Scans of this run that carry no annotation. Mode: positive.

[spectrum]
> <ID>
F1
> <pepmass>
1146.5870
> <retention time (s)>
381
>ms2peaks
[184.0729, 100];
[520.3373, 82];
[521.3441, 54];
[522.3510, 29];
[185.0790, 12];
[526.2886, 8];
[186.0755, 7];
[523.3497, 7];
[546.2832, 7];
[270.1036, 7];
[521.2604, 6];
[527.2925, 6];
[522.2839, 6];
[259.2387, 6];
[515.2438, 5];
[339.2882, 5];
[574.3182, 5];
[1039.5370, 5];
[386.2759, 5];
[184.0255, 5];
[104.1092, 4];
[570.2853, 4]

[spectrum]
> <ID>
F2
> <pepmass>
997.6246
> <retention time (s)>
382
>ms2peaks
[520.3394, 100];
[184.0717, 73];
[521.3415, 18];
[185.0781, 5];
[522.3484, 3];
[245.1299, 3];
[502.2967, 3]

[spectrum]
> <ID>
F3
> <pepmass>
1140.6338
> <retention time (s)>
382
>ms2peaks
[184.0723, 100];
[568.3407, 89];
[569.3420, 52];
[616.3470, 26];
[1136.6708, 15];
[185.0752, 14];
[520.3360, 14];
[570.3427, 13];
[617.3497, 11];
[544.3366, 10];
[1137.6924, 9];
[521.3428, 6];
[1135.6761, 5];
[1138.6775, 5];
[580.3235, 5];
[570.2880, 4];
[569.2549, 4];
[571.3378, 4];
[385.2762, 3];
[598.3445, 3];
[571.3014, 3];
[1135.6270, 3]

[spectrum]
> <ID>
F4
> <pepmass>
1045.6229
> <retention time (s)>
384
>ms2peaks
[544.3390, 100];
[184.0731, 78];
[545.3419, 28];
[502.2929, 23];
[520.3412, 16];
[361.2731, 7];
[568.3402, 5];
[503.2923, 5];
[185.0766, 5];
[521.3410, 4];
[546.3434, 3];
[484.2755, 3]

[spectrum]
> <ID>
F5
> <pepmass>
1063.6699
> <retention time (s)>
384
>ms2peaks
[184.0723, 100];
[544.3382, 54];
[520.3394, 43];
[521.3398, 15];
[545.3527, 12];
[1063.6653, 11];
[502.2923, 11];
[568.3363, 10];
[526.2845, 6];
[548.2708, 6];
[566.3108, 5];
[361.2766, 5];
[185.0780, 4];
[524.2852, 4];
[522.3457, 4];
[258.0889, 3]

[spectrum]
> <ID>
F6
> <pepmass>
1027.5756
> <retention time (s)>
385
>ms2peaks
[526.2923, 100];
[502.2914, 82];
[184.0746, 43];
[385.2789, 41];
[524.2755, 24];
[503.2910, 19];
[525.2874, 18];
[508.2799, 13];
[527.3011, 13];
[528.2995, 13];
[361.2653, 13];
[484.2727, 12];
[173.0188, 8];
[386.2847, 7];
[216.0664, 7];
[138.0569, 7];
[590.3267, 7];
[245.1271, 6];
[546.3419, 6];
[173.1356, 6];
[211.1661, 6];
[524.2057, 6]

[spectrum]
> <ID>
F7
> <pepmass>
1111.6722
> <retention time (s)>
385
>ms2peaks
[568.3352, 100];
[544.3358, 77];
[104.1065, 61];
[542.3207, 56];
[184.0725, 53];
[569.3418, 43];
[520.3332, 39];
[590.3235, 30];
[1111.6643, 26];
[545.3362, 18];
[543.3252, 16];
[521.3484, 12];
[566.3197, 11];
[1109.6581, 10];
[544.2271, 10];
[570.3066, 9];
[185.0795, 8];
[591.3538, 8];
[1096.6204, 7];
[483.2490, 7];
[567.3265, 7];
[591.3318, 7]

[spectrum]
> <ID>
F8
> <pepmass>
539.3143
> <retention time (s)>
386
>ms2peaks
[483.2482, 100];
[104.1065, 92];
[184.0722, 67];
[502.3311, 16];
[337.2722, 13];
[105.1080, 7];
[146.9798, 6];
[473.1907, 6];
[484.2447, 6];
[503.3406, 5];
[240.0997, 4];
[526.3271, 4];
[539.3154, 4];
[483.1555, 3];
[337.2066, 3]

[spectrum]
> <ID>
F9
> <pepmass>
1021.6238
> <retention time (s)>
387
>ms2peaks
[520.3374, 100];
[521.3478, 35];
[184.0750, 17];
[544.3391, 17];
[568.3408, 14];
[545.3479, 12];
[522.3484, 7];
[120.0863, 7];
[520.2589, 7];
[104.1037, 6];
[195.0732, 5];
[285.1312, 5];
[569.3539, 5];
[137.1276, 5];
[502.3261, 5];
[184.0424, 4];
[300.1554, 4];
[546.3681, 4];
[603.2523, 4];
[210.1105, 4]

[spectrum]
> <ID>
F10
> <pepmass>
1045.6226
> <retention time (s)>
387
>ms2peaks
[521.3416, 100];
[520.3378, 85];
[522.3459, 53];
[1041.6821, 24];
[184.0734, 22];
[104.1064, 14];
[544.3380, 12];
[523.3494, 10];
[1042.6781, 9];
[1040.6672, 5];
[502.3279, 5];
[522.2796, 4];
[545.3399, 4];
[185.0772, 3];
[568.3416, 3]

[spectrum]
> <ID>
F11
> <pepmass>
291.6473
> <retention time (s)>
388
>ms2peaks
[184.0725, 100];
[104.1050, 35];
[228.9799, 34];
[216.9769, 33];
[198.9690, 28];
[124.9981, 27];
[112.9902, 26];
[136.9284, 17];
[180.9611, 15];
[190.9590, 15];
[131.0018, 13];
[192.9590, 13];
[240.1019, 11];
[226.0177, 9];
[93.0690, 8];
[162.9437, 8];
[180.9356, 8];
[149.0092, 8];
[186.0831, 8];
[192.9371, 8];
[210.9683, 7];
[91.0567, 7]

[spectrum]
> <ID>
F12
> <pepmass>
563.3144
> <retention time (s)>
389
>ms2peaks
[104.1078, 100];
[507.2476, 79];
[184.0722, 30];
[240.1009, 8];
[86.0956, 7];
[508.2576, 6];
[497.2081, 5];
[361.2686, 4];
[533.7975, 4];
[558.2858, 4];
[526.2449, 4];
[383.2546, 4];
[97.0669, 4];
[473.1919, 4];
[498.1965, 4];
[105.1076, 3];
[235.0280, 3];
[313.2612, 3];
[282.0440, 3];
[162.9444, 3]

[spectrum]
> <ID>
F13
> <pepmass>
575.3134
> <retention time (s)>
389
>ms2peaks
[313.2720, 100];
[314.2750, 35];
[155.0098, 18];
[104.1053, 12];
[335.0766, 9];
[173.0198, 8];
[393.2346, 6];
[98.9814, 5];
[239.2330, 5];
[261.0307, 4];
[184.0723, 4];
[315.2740, 3];
[387.2845, 3]

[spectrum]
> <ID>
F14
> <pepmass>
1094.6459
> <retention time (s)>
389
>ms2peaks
[520.3384, 100];
[521.3442, 27];
[544.3467, 12];
[104.1067, 12];
[568.3241, 11];
[545.3448, 10];
[542.3271, 8];
[522.3472, 7];
[184.0759, 5];
[566.2901, 5];
[520.2385, 5];
[524.2711, 4];
[1089.7026, 4];
[526.2863, 4];
[692.2025, 4];
[1090.7080, 4];
[504.3105, 4];
[569.3427, 3];
[204.0857, 3];
[1055.5358, 3];
[1039.6202, 3]

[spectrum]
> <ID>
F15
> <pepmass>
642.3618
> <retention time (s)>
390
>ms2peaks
[339.2897, 100];
[188.0923, 26];
[340.2911, 22];
[363.2905, 11];
[152.0666, 10];
[122.0606, 10];
[558.3180, 10];
[140.0697, 9];
[206.1003, 9];
[540.3160, 9];
[151.0746, 8];
[220.0356, 8];
[170.0816, 6];
[104.1072, 5];
[294.0739, 5];
[153.0742, 4];
[189.0925, 4];
[559.3260, 4];
[95.0859, 4];
[588.3159, 4];
[339.2238, 4];
[184.0726, 3]

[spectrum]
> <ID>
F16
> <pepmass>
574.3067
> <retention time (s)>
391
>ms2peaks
[184.0730, 100];
[313.2739, 96];
[185.0750, 28];
[155.0090, 25];
[314.2754, 17];
[173.0207, 11];
[239.2349, 8];
[95.0857, 8];
[98.9842, 7];
[124.9985, 6];
[315.2820, 3];
[335.0809, 3]

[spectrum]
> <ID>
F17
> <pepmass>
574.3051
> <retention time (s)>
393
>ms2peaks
[313.2729, 100];
[155.0089, 20];
[314.2760, 15];
[184.0717, 14];
[185.0724, 10];
[173.0192, 8];
[98.9835, 8];
[239.2372, 8];
[261.0377, 6];
[86.0958, 6];
[186.0807, 4]

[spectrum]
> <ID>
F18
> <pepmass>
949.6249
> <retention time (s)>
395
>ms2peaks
[184.0728, 100];
[496.3382, 86];
[497.3419, 23];
[185.0752, 6];
[498.3468, 5]

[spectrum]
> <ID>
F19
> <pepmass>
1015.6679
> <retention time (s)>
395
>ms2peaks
[184.0737, 100];
[496.3405, 49];
[518.3177, 36];
[520.3362, 27];
[546.3549, 17];
[1015.6793, 16];
[547.3642, 11];
[455.2924, 11];
[497.3475, 11];
[1013.6434, 11];
[518.2775, 10];
[521.3439, 9];
[519.3253, 9];
[104.1032, 8];
[568.3222, 8];
[314.2882, 8];
[570.3505, 6];
[229.1100, 6];
[436.2923, 6];
[459.2523, 6];
[185.0742, 5];
[588.3008, 5]

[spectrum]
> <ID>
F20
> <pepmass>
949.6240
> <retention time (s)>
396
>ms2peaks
[184.0718, 100];
[496.3398, 73];
[497.3418, 22];
[454.2880, 10];
[592.3284, 9];
[103.0587, 9];
[104.1034, 7];
[498.3352, 6];
[436.2744, 6];
[223.1172, 6];
[159.0964, 5];
[137.0756, 5];
[185.0747, 5];
[397.1832, 5];
[115.0555, 4];
[369.1674, 4];
[324.0099, 4];
[160.0735, 4];
[226.0766, 4];
[570.4188, 4];
[518.3176, 4];
[518.2365, 4]

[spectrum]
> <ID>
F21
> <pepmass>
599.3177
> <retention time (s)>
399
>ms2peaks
[339.2902, 100];
[340.2935, 37];
[155.0104, 33];
[135.1179, 13];
[261.0396, 12];
[247.2333, 12];
[265.2499, 8];
[317.0610, 7];
[173.0231, 7];
[596.2500, 6];
[341.3083, 6];
[109.1006, 5];
[107.0556, 5];
[149.1549, 5];
[550.2568, 5];
[184.0693, 4];
[473.1929, 4];
[419.2525, 4];
[98.9822, 4];
[248.2360, 4];
[125.1344, 4];
[220.0370, 4]

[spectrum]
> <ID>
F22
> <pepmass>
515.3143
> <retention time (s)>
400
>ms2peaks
[459.2472, 100];
[104.1064, 90];
[478.3300, 19];
[313.2739, 14];
[515.3182, 7];
[478.2600, 7];
[146.9825, 7];
[479.3300, 6];
[86.0972, 6];
[460.2527, 5];
[449.1988, 4];
[314.2756, 4];
[240.1006, 4];
[105.1103, 4];
[485.7751, 3]

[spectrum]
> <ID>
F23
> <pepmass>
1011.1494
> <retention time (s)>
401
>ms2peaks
[518.3183, 100];
[496.3367, 44];
[104.1055, 44];
[519.3260, 26];
[497.3446, 13];
[1011.1635, 13];
[459.2488, 8];
[105.1091, 8];
[520.3305, 8];
[510.3712, 5];
[496.2462, 5];
[991.6889, 5];
[394.1941, 5];
[599.4369, 4];
[546.3291, 4]

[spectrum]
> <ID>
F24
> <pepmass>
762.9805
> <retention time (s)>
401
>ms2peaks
[104.1069, 100];
[184.0735, 18];
[518.3227, 15];
[762.9781, 12];
[496.3529, 9];
[105.1066, 6];
[510.3510, 5];
[579.5375, 5];
[459.2473, 4];
[497.3461, 4];
[515.7959, 4];
[104.0802, 3]

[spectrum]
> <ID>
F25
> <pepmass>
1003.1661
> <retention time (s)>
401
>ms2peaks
[496.3380, 100];
[497.3401, 34];
[991.6685, 31];
[992.6696, 22];
[518.3216, 22];
[993.6934, 7];
[104.1058, 6];
[519.3226, 5];
[546.3446, 5];
[120.0837, 4];
[498.3548, 4];
[184.0769, 4];
[478.3129, 3];
[991.5031, 3];
[479.3249, 3];
[599.4330, 3]

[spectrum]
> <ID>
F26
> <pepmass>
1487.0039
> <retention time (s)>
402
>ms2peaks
[991.6676, 100];
[496.3376, 52];
[992.6799, 44];
[1487.0063, 39];
[993.6814, 25];
[497.3310, 19];
[991.5524, 7];
[994.6921, 5];
[992.5775, 5];
[546.3506, 4];
[104.1070, 4];
[204.0878, 4]

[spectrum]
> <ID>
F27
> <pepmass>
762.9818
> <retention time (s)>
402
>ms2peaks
[104.1070, 100];
[184.0701, 28];
[518.3337, 20];
[496.3345, 19];
[519.3208, 9];
[497.3436, 8];
[478.3143, 8];
[515.3146, 6];
[359.7106, 6];
[459.2562, 5];
[185.0886, 5];
[217.1344, 5];
[762.9885, 5]

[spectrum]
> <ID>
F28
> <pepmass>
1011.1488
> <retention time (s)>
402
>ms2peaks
[518.3188, 100];
[496.3383, 90];
[104.1061, 27];
[497.3447, 26];
[519.3162, 23];
[522.3497, 17];
[520.3299, 14];
[184.0871, 7];
[199.1105, 7];
[105.1071, 7]

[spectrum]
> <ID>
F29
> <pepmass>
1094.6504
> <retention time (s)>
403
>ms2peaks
[496.3403, 100];
[497.3481, 31];
[184.0710, 21];
[518.3234, 20];
[480.3132, 13];
[568.3352, 12];
[522.3553, 11];
[104.1070, 9];
[519.3300, 9];
[215.0811, 9];
[243.1358, 7];
[1045.2135, 7];
[555.2734, 6];
[201.1204, 6];
[545.3499, 6];
[546.3509, 6];
[419.2506, 6];
[496.2816, 6];
[547.3722, 6];
[314.1253, 5];
[1091.7251, 5];
[522.1755, 5]

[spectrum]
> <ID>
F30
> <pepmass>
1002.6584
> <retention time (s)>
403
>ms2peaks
[522.3553, 100];
[523.3571, 30];
[496.3390, 14];
[184.0721, 13];
[480.3053, 10];
[524.3615, 8];
[519.3387, 5];
[520.3475, 4]

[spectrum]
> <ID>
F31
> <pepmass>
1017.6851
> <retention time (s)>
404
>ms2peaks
[496.3374, 100];
[522.3547, 80];
[184.0724, 73];
[497.3398, 27];
[1017.6897, 26];
[523.3539, 24];
[104.1063, 6];
[185.0761, 5];
[504.3428, 3]

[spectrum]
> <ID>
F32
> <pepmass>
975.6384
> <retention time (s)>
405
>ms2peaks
[496.3384, 100];
[184.0735, 40];
[497.3465, 35];
[104.1066, 15];
[498.3472, 9];
[522.3505, 5];
[496.2325, 4];
[136.0802, 4];
[478.3287, 3];
[480.3031, 3]

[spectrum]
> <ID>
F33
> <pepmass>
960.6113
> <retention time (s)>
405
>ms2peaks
[480.3091, 100];
[339.2876, 31];
[481.3136, 31];
[462.2994, 19];
[184.0728, 15];
[482.3114, 11];
[496.3331, 8];
[463.2943, 7];
[340.2980, 6];
[522.3589, 6];
[481.2702, 5];
[546.3411, 4];
[740.0458, 4];
[219.1603, 3];
[104.1059, 3];
[570.3414, 3];
[217.1373, 3];
[523.3489, 3];
[84.0445, 3]

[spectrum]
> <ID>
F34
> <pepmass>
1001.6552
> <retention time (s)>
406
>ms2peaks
[522.3549, 100];
[184.0731, 88];
[523.3606, 30];
[104.1062, 18];
[518.3173, 10];
[524.3570, 7];
[120.0782, 7];
[480.3126, 7];
[520.3491, 6];
[496.3406, 6];
[519.3540, 5];
[544.3412, 4];
[522.2625, 4];
[581.3032, 4];
[519.3246, 4];
[496.2829, 4];
[504.3552, 4];
[167.1157, 3];
[476.2154, 3];
[152.0577, 3];
[594.3720, 3];
[491.1374, 3]

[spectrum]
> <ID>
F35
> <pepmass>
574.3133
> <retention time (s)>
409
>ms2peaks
[184.0711, 100];
[389.3014, 18];
[104.1042, 15];
[133.0975, 9];
[197.1330, 7];
[173.0217, 7];
[106.0461, 6];
[119.0786, 6];
[184.0444, 6];
[124.9885, 6];
[98.9753, 6];
[392.3101, 6];
[136.0758, 5];
[184.0244, 5];
[165.0650, 5];
[211.1482, 5];
[212.1090, 5]

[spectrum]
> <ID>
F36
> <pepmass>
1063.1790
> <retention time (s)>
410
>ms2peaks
[544.3392, 100];
[104.1067, 45];
[522.3527, 39];
[545.3383, 34];
[523.3625, 14];
[184.0740, 10];
[546.4006, 7];
[1044.7197, 7];
[104.0889, 7];
[544.4174, 6];
[522.2987, 5];
[546.3561, 5];
[165.0165, 4];
[216.0745, 4]

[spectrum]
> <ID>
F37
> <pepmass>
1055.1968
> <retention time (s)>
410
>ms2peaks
[522.3541, 100];
[523.3555, 37];
[1043.7102, 30];
[1044.7133, 26];
[544.3407, 20];
[104.1089, 16];
[525.3556, 12];
[1045.6888, 11];
[184.0743, 11];
[524.3543, 11];
[504.3448, 7];
[665.3357, 6];
[1045.7930, 5];
[505.3221, 5];
[511.2743, 4];
[545.3324, 4]

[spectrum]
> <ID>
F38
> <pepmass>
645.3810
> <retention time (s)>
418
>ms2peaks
[341.3031, 100];
[188.0918, 60];
[342.3063, 21];
[152.0702, 19];
[560.3359, 18];
[122.0611, 17];
[140.0695, 16];
[206.1002, 14];
[542.3232, 11];
[220.0364, 11];
[294.0709, 10];
[170.0784, 9];
[106.0612, 8];
[543.3268, 6];
[561.3315, 5];
[134.0588, 5];
[276.0622, 4];
[124.0771, 4];
[343.3099, 4];
[189.0919, 4];
[590.3350, 3]

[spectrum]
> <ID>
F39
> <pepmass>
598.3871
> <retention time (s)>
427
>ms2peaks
[341.3048, 100];
[155.0119, 26];
[184.0754, 10];
[98.9829, 9];
[342.3086, 7];
[173.0199, 6];
[261.0410, 5];
[285.2751, 4]

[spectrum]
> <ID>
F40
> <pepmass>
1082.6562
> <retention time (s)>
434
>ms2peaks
[482.3214, 100];
[341.3026, 35];
[483.3243, 30];
[464.3084, 10];
[465.3171, 9];
[342.3140, 5];
[267.2680, 4];
[421.2794, 3];
[185.0706, 3]

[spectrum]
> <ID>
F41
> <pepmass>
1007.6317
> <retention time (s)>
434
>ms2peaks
[184.0740, 100];
[524.3710, 73];
[482.3249, 25];
[525.3776, 24];
[341.3056, 23];
[483.3296, 13];
[546.3604, 11];
[525.3449, 9];
[342.3159, 8];
[482.2868, 7];
[583.3348, 7];
[266.9817, 6];
[524.2844, 6];
[86.0957, 6];
[225.1075, 6];
[124.9981, 6];
[809.6000, 5];
[506.3588, 5];
[411.2925, 5];
[421.2734, 5];
[565.3073, 5];
[483.2381, 5]

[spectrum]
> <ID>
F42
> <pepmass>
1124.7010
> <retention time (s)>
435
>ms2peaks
[524.3719, 100];
[184.0747, 74];
[525.3713, 26];
[526.3099, 13];
[341.3077, 8];
[508.2979, 6];
[185.0777, 6];
[546.3598, 4];
[421.2731, 4];
[106.0503, 3];
[342.3102, 3]

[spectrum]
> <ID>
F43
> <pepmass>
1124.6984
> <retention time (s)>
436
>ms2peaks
[524.3704, 100];
[184.0731, 37];
[526.3169, 34];
[525.3702, 28];
[106.0520, 14];
[527.3145, 13];
[341.2979, 11];
[508.3007, 10];
[354.3033, 7];
[546.3524, 7];
[421.2644, 4];
[509.3045, 4];
[520.3344, 4];
[528.3121, 4];
[547.3494, 4];
[519.3069, 4];
[342.3174, 4];
[623.3101, 4];
[596.2689, 4];
[601.4031, 4];
[120.0810, 4]

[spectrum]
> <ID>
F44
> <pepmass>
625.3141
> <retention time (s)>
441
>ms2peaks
[622.0250, 100];
[623.0324, 34];
[184.0742, 14];
[540.0022, 12];
[541.0064, 10];
[393.9699, 9];
[415.9703, 7];
[558.0269, 6];
[623.3260, 6];
[289.9445, 6];
[477.9875, 5];
[104.1035, 5];
[352.9395, 4];
[248.9786, 4];
[476.0119, 4];
[151.0735, 4];
[283.0255, 3];
[621.9199, 3];
[455.9790, 3];
[622.9733, 3];
[416.9644, 3];
[331.9547, 3]

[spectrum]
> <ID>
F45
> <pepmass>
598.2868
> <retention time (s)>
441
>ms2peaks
[341.3039, 100];
[155.0092, 15];
[335.0786, 12];
[342.3214, 10];
[317.0594, 9];
[261.0223, 9];
[285.2765, 9];
[184.0777, 8];
[240.0940, 8];
[97.1032, 7];
[104.1020, 7];
[127.0348, 7];
[216.9448, 7];
[342.2909, 5]

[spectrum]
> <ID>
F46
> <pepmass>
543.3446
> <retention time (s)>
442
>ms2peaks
[487.2778, 100];
[104.1058, 98];
[506.3567, 17];
[184.0731, 16];
[341.3014, 13];
[146.9826, 6];
[543.3420, 5];
[488.2846, 5];
[240.0929, 4];
[507.3616, 4];
[86.0946, 4];
[477.2227, 4]

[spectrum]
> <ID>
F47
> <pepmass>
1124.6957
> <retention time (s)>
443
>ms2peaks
[524.3690, 100];
[525.3712, 26];
[104.1056, 15];
[526.3735, 6];
[184.0739, 6]

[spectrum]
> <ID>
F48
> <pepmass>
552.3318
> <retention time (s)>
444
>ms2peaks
[184.0729, 100];
[506.3576, 27];
[104.1076, 22];
[524.3746, 20];
[282.0037, 17];
[525.3715, 13];
[524.2672, 11];
[240.0957, 10];
[185.0800, 9];
[223.1657, 8];
[302.0397, 7];
[302.0128, 7];
[88.0401, 6];
[498.2294, 5];
[523.2657, 5];
[550.3545, 5];
[311.0189, 5];
[226.0909, 5];
[176.0057, 5];
[337.1500, 5];
[330.0223, 5];
[284.0011, 5]

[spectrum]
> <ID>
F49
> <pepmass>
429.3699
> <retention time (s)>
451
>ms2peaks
[165.0917, 100];
[166.0905, 15];
[137.0972, 10];
[205.1169, 7];
[133.0628, 6];
[135.0776, 5];
[163.0733, 4];
[179.0175, 4];
[174.9934, 4];
[177.0895, 3];
[122.0704, 3];
[193.0745, 3];
[264.2680, 3]

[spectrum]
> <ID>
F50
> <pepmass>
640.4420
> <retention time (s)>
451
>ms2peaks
[165.0911, 100];
[166.0923, 14];
[184.0744, 11];
[159.0284, 5];
[206.1212, 4];
[429.3770, 3]

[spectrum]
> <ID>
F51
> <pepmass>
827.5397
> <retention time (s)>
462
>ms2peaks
[425.2688, 100];
[184.0732, 40];
[426.2723, 34];
[427.2758, 7];
[734.9902, 5];
[483.0982, 5];
[185.0787, 5];
[387.0335, 5];
[204.1787, 4]

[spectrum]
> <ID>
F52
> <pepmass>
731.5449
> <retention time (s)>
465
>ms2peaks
[377.2639, 100];
[184.0744, 54];
[378.2680, 23];
[376.3090, 5];
[264.2739, 4];
[186.9476, 3];
[451.8141, 3]

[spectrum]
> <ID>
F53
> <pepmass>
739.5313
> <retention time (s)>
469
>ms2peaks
[739.5241, 100];
[245.2289, 38];
[263.2371, 31];
[337.2738, 26];
[184.0716, 24];
[413.1986, 13];
[411.1965, 11];
[149.1306, 10];
[601.5187, 10];
[273.0393, 8];
[185.0723, 8];
[135.1144, 7];
[340.1912, 7];
[335.1571, 6];
[109.1006, 6];
[207.0997, 6];
[93.0714, 6];
[355.1404, 6];
[339.1768, 6];
[151.1517, 6];
[297.0351, 6];
[204.1833, 6]

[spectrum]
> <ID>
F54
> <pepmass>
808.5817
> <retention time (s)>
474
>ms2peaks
[184.0725, 100];
[146.9829, 15];
[808.5851, 11];
[749.5048, 9];
[625.5153, 8];
[185.0759, 6];
[626.5193, 5];
[750.5278, 3]

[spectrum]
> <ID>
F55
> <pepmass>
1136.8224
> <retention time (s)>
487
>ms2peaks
[808.5819, 100];
[809.5851, 53];
[810.5889, 11];
[749.5049, 9];
[750.5147, 3]

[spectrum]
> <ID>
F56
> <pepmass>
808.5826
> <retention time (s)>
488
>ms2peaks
[184.0727, 100];
[146.9818, 23];
[808.5834, 10];
[625.5134, 8];
[749.5090, 7];
[603.5364, 4];
[626.5179, 4]

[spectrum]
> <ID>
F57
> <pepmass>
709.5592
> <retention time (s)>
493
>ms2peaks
[353.2646, 100];
[379.2817, 81];
[380.2845, 28];
[354.2714, 22];
[352.2442, 11];
[184.0680, 11];
[351.2472, 7];
[439.3137, 7];
[203.0257, 6];
[343.1974, 6];
[351.2275, 6];
[243.0487, 4];
[320.8368, 4];
[363.1694, 4];
[350.2190, 4];
[381.2935, 4];
[362.1815, 4];
[253.0403, 4];
[289.0180, 4]

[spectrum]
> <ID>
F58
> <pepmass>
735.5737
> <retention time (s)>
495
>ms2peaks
[184.0720, 100];
[379.2809, 49];
[380.2835, 13];
[185.0731, 6];
[125.0013, 4];
[381.2863, 3]

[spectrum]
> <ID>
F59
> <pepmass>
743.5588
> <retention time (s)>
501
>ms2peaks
[184.0715, 100];
[743.5613, 21];
[415.2124, 4];
[601.5182, 4];
[303.0872, 4];
[388.2755, 4];
[93.0649, 3];
[321.0396, 3];
[413.2333, 3]

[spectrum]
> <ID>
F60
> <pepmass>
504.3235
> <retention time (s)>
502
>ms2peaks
[375.1702, 100];
[319.1053, 66];
[376.1770, 27];
[263.0414, 22];
[431.2352, 20];
[320.1276, 9];
[109.0985, 7];
[206.9200, 6];
[374.9386, 6];
[123.1203, 5]

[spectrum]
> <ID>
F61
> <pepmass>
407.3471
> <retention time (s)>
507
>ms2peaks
[184.0729, 100];
[264.2640, 25];
[262.2520, 12];
[185.0753, 8];
[265.2338, 7];
[86.0913, 6];
[189.0024, 6];
[291.8679, 6];
[80.0632, 5];
[124.9930, 5];
[263.2358, 5];
[224.1588, 5];
[364.1524, 5]

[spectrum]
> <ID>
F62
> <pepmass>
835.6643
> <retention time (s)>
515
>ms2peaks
[184.0745, 100];
[146.9839, 15];
[776.5955, 12];
[208.0011, 11];
[86.0967, 11];
[835.6628, 10];
[578.5308, 9];
[184.0415, 8];
[652.5327, 7];
[281.2866, 6];
[551.4868, 6];
[225.0735, 6];
[777.6071, 6];
[374.2075, 5];
[333.1781, 5];
[483.8980, 5];
[312.1149, 5]

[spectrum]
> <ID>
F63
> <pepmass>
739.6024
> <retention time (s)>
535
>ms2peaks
[381.2949, 100];
[382.2963, 36];
[184.0727, 20];
[441.3423, 7];
[185.0771, 5];
[111.1109, 5];
[237.1046, 5];
[169.0917, 5];
[561.3187, 5];
[137.1386, 4];
[109.1002, 4];
[175.0639, 4]

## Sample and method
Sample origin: Mus musculus
Mass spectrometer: maXis
Study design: Mouse liver extracts from antibiotic-treated mice that were gavaged with bile acids (glycocholic, taurocholic and amino acid-conjugated cholic acids). The study looks at bile acid conjugates in the liver.
Treatment: antibiotics and bile acid gavage
Material: liver
Study: Antibiotic Mice Liver data
Tags: Antibiotics, Gavage, Bile acids
Repository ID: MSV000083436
